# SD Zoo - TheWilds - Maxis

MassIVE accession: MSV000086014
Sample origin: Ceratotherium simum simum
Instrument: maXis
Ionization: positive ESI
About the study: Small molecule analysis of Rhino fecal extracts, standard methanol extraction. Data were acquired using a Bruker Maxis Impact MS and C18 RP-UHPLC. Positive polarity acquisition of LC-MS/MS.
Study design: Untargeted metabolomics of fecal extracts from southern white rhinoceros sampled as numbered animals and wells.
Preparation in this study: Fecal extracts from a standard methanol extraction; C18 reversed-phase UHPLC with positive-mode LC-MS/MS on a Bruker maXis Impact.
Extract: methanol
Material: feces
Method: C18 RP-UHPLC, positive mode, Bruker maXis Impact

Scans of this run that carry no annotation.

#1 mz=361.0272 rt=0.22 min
    peak(84.9601, 10)
    peak(162.9921, 8)
    peak(182.9629, 17)
    peak(183.9660, 11)
    peak(190.9904, 19)
    peak(198.9400, 12)
    peak(200.9722, 15)
    peak(202.9678, 10)
    peak(216.9497, 13)
    peak(218.9836, 100)
    peak(219.9848, 27)
    peak(220.9818, 22)
    peak(221.9829, 8)
    peak(222.9414, 9)
    peak(234.9599, 14)
    peak(241.9535, 8)
    peak(276.9717, 10)
    peak(333.2552, 8)

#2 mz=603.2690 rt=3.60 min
    peak(227.0600, 20)
    peak(245.0698, 35)
    peak(246.0735, 4)
    peak(263.0807, 62)
    peak(264.0845, 5)
    peak(281.0909, 5)
    peak(415.1644, 100)
    peak(416.1674, 20)
    peak(417.1700, 4)
    peak(433.1755, 6)

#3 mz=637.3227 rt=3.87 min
    peak(287.1361, 4)
    peak(343.1662, 34)
    peak(344.1735, 100)
    peak(345.1760, 23)
    peak(346.1809, 3)
    peak(468.2488, 2)
    peak(469.2555, 19)
    peak(470.2618, 6)
    peak(512.2421, 15)
    peak(513.2411, 4)
    peak(637.3226, 41)

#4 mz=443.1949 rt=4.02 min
    peak(136.0621, 9)
    peak(142.0861, 7)
    peak(160.0962, 11)
    peak(188.1257, 7)
    peak(223.0649, 8)
    peak(241.0756, 43)
    peak(259.0852, 98)
    peak(260.0912, 9)
    peak(266.1773, 7)
    peak(267.1788, 5)
    peak(277.0963, 100)
    peak(278.1018, 11)
    peak(295.1068, 18)
    peak(302.1954, 31)
    peak(315.1368, 26)
    peak(316.1346, 12)
    peak(426.2878, 10)
    peak(443.1915, 10)

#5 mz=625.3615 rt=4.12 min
    peak(344.1726, 2)
    peak(393.9711, 3)
    peak(413.9762, 2)
    peak(455.9896, 2)
    peak(468.2490, 5)
    peak(475.9925, 3)
    peak(477.9899, 5)
    peak(540.0070, 13)
    peak(541.0083, 2)
    peak(558.0145, 3)
    peak(593.3336, 4)
    peak(622.0292, 100)
    peak(623.0312, 24)

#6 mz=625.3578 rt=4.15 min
    peak(393.9702, 4)
    peak(413.9779, 2)
    peak(455.9872, 3)
    peak(468.2488, 3)
    peak(475.9908, 3)
    peak(477.9885, 4)
    peak(540.0068, 13)
    peak(541.0093, 2)
    peak(558.0140, 4)
    peak(593.3326, 2)
    peak(622.0287, 100)
    peak(623.0323, 23)

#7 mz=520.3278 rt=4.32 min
    peak(115.0745, 3)
    peak(125.0955, 3)
    peak(135.0455, 3)
    peak(157.0972, 6)
    peak(161.0494, 4)
    peak(179.1074, 5)
    peak(189.0879, 3)
    peak(232.1380, 3)
    peak(275.1301, 3)
    peak(311.1495, 3)
    peak(325.0791, 4)
    peak(343.0840, 9)
    peak(347.0614, 4)
    peak(402.2610, 4)
    peak(427.0506, 5)
    peak(477.1190, 6)
    peak(518.3112, 7)
    peak(520.3281, 100)

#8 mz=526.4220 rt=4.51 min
    peak(105.0689, 6)
    peak(123.0427, 9)
    peak(147.1166, 9)
    peak(159.1158, 7)
    peak(179.0753, 7)
    peak(199.1787, 14)
    peak(209.0791, 7)
    peak(261.1804, 6)
    peak(267.1211, 8)
    peak(292.2284, 6)
    peak(311.1451, 6)
    peak(331.0804, 14)
    peak(467.3832, 8)
    peak(508.3570, 6)
    peak(523.3197, 6)
    peak(524.3541, 10)
    peak(524.4142, 10)
    peak(526.4208, 100)

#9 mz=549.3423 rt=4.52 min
    peak(299.1757, 52)
    peak(300.1833, 100)
    peak(301.1859, 21)
    peak(424.2615, 12)
    peak(425.2664, 21)
    peak(426.2732, 7)
    peak(549.3441, 31)

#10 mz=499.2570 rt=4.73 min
    peak(95.0842, 3)
    peak(107.0845, 4)
    peak(123.0414, 3)
    peak(161.1297, 3)
    peak(171.1164, 3)
    peak(173.1306, 4)
    peak(179.1060, 3)
    peak(181.0831, 4)
    peak(237.1105, 3)
    peak(251.0944, 7)
    peak(269.1069, 27)
    peak(270.1048, 5)
    peak(287.1165, 62)
    peak(288.1182, 9)
    peak(305.1282, 100)
    peak(306.1312, 13)
    peak(323.1438, 7)
    peak(499.2562, 9)

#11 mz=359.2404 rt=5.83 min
    peak(109.1020, 4)
    peak(121.1035, 6)
    peak(187.1455, 4)
    peak(200.0703, 11)
    peak(209.0785, 5)
    peak(359.2405, 100)

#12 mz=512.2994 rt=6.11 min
    peak(123.0408, 100)
    peak(137.0571, 47)
    peak(139.0075, 72)
    peak(139.0712, 59)
    peak(151.0391, 45)
    peak(163.0686, 60)
    peak(181.0839, 65)
    peak(199.1465, 47)
    peak(209.0771, 45)
    peak(237.1116, 49)
    peak(267.1232, 55)
    peak(282.1447, 47)
    peak(311.1449, 60)
    peak(325.2620, 49)
    peak(510.3284, 56)
